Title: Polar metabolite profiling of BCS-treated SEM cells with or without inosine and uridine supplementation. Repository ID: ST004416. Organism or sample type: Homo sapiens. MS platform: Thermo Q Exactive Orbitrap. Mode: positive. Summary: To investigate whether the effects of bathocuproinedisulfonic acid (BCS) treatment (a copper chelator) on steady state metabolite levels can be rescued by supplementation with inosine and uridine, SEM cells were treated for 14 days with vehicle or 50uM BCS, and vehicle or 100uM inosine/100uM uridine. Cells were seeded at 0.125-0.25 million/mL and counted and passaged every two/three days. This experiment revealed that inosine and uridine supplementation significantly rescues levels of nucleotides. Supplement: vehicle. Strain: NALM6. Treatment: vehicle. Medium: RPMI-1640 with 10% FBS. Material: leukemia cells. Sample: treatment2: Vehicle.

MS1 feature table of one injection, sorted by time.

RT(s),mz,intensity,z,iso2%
722,327.032,5.0e4,-,-
723,710.506,1.7e5,-,-
723,367.050,1.1e5,-,-
723,413.393,5.1e4,-,-
723,240.152,5.1e4,-,-
723,261.131,5.1e4,-,-
723,294.115,5.1e4,-,-
724,189.160,6.2e5,1,-
725,710.076,5.9e5,-,-
725,827.922,2.9e5,-,-
725,709.647,2.3e5,-,-
725,142.939,1.8e5,-,-
725,262.888,7.2e4,-,-
725,254.084,5.5e4,-,-
726,709.933,7.2e5,-,-
726,828.089,3.7e5,-,-
726,334.076,1.0e5,-,-
726,475.069,8.3e4,-,-
726,385.061,4.8e4,-,-
728,498.109,5.4e4,-,-
728,340.348,5.3e4,-,-
728,182.081,5.0e4,-,-
728,746.604,4.7e4,-,-
730,503.064,1.0e5,-,-
730,453.087,7.9e4,-,-
730,214.032,6.3e4,-,-
731,709.790,5.6e5,1,-
731,621.693,2.2e5,-,-
731,230.027,6.8e4,-,-
731,993.105,5.1e4,-,-
731,365.105,5.0e4,-,-
732,710.220,6.2e5,-,-
732,473.032,1.0e5,-,-
732,409.058,9.2e4,-,-
732,463.121,7.3e4,-,-
732,406.145,6.4e4,-,-
732,502.244,5.6e4,-,-
732,536.007,5.5e4,-,-
732,362.040,5.2e4,-,-
732,274.274,4.7e4,-,-
